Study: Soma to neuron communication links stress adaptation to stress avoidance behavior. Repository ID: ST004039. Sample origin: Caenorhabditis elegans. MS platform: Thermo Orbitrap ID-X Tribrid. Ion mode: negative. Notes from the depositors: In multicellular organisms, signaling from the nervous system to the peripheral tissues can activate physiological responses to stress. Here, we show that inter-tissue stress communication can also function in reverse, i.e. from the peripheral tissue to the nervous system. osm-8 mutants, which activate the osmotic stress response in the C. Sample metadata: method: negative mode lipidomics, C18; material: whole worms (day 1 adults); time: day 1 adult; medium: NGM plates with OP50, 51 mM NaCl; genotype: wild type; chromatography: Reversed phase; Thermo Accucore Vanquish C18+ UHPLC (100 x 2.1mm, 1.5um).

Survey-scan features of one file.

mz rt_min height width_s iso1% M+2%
427.343 6.21 2.4e5 11 - -
880.570 6.21 1.2e5 12 - -
503.213 6.21 7.8e4 26 - -
300.153 6.21 5.3e4 75 - -
290.132 6.21 5.1e4 23 - -
772.513 6.23 2.8e5 11 62 -
463.346 6.23 2.2e5 11 33 -
773.439 6.23 1.8e5 5 - -
283.248 6.23 1.6e5 8 - -
459.223 6.23 1.6e5 81 - -
388.206 6.23 8.1e4 17 - -
368.242 6.23 7.9e4 12 - -
573.292 6.23 7.4e4 21 - -
543.317 6.23 7.1e4 55 - -
453.234 6.23 6.9e4 85 - -
437.239 6.23 6.3e4 41 - -
559.276 6.23 6.1e4 464 - -
485.348 6.23 5.7e4 14 - -
404.201 6.23 5.6e4 9 - -
448.227 6.23 5.4e4 50 - -
288.292 6.23 4.8e4 15 - -
607.297 6.23 4.7e4 23 - -
589.517 6.26 3.4e5 9 43 -
580.339 6.26 2.4e5 6 - -
512.244 6.26 1.9e5 12 - -
461.144 6.26 1.8e5 6 - -
671.521 6.26 1.7e5 6 - -
291.145 6.26 1.2e5 105 - -
881.574 6.26 1.2e5 11 - -
381.241 6.26 1.0e5 8 - -
451.218 6.26 1.0e5 43 - -
349.150 6.26 1.0e5 85 - -
441.253 6.26 9.9e4 11 - -
258.106 6.26 8.6e4 37 - -
563.307 6.26 8.4e4 12 - -
458.145 6.26 8.3e4 6 - -
547.312 6.26 7.6e4 40 - -
499.364 6.26 7.0e4 17 - -
393.176 6.26 6.6e4 23 - -
494.224 6.26 6.2e4 9 - -
573.328 6.26 6.1e4 67 - -
474.286 6.26 5.9e4 11 - -
281.103 6.26 5.8e4 41 - -
887.584 6.26 5.5e4 8 - -
305.124 6.26 5.3e4 20 - -
625.577 6.28 3.5e5 8 - -
259.082 6.28 2.0e5 12 - -
343.212 6.28 1.7e5 11 - -
460.224 6.28 1.5e5 9 - -
303.181 6.28 1.4e5 754 - -
379.252 6.28 1.2e5 9 - -
371.134 6.28 1.1e5 15 - -
427.197 6.28 1.0e5 18 - -
876.596 6.28 9.0e4 15 60 -
429.176 6.28 8.8e4 40 - -
257.066 6.28 8.8e4 11 - -
349.187 6.28 7.8e4 14 - -
473.202 6.28 7.3e4 30 - -
555.390 6.28 7.1e4 11 - -
274.101 6.28 6.5e4 96 - -
301.093 6.28 6.4e4 15 - -
545.333 6.28 5.5e4 30 - -
782.497 6.31 2.0e5 9 - -
393.213 6.31 6.4e4 276 - -
450.198 6.31 6.3e4 14 - -
302.169 6.31 4.8e4 29 - -
402.221 6.31 4.7e4 14 - -
337.236 6.33 5.4e4 11 - -
796.513 6.41 2.8e5 12 50 13
369.337 6.41 2.0e5 14 28 -
799.455 6.43 2.5e5 8 51 -
774.529 6.43 1.0e5 34 - -
916.531 6.43 8.7e4 8 48 -
900.596 6.43 7.1e4 9 - -
756.460 6.46 3.5e5 8 57 -
491.372 6.46 1.0e5 6 - -
536.372 6.49 3.1e5 6 - -
754.502 6.49 8.9e4 6 - -
373.259 6.49 5.0e4 15 - -
429.286 6.49 4.9e4 32 - -
467.338 6.49 4.5e4 18 - -
575.271 6.49 4.4e4 8 - -
966.547 6.51 3.4e5 20 - -
411.384 6.51 2.6e5 9 26 -
325.311 6.51 1.8e5 43 20 -
968.553 6.51 7.8e4 17 - -
589.287 6.51 5.7e4 15 - -
323.150 6.51 5.4e4 15 - -
460.263 6.51 4.7e4 11 - -
425.218 6.51 4.6e4 12 - -
555.463 6.54 1.2e5 6 - -
775.532 6.54 5.4e4 14 - -
339.217 6.54 5.1e4 46 - -
439.379 6.54 5.0e4 59 - -
483.332 6.54 5.0e4 122 - -
1108.794 6.54 4.9e4 8 - -
311.114 6.54 4.8e4 101 - -
872.543 6.56 2.3e5 12 63 22
461.275 6.56 1.2e5 434 - -
273.979 6.56 8.0e4 11 - -
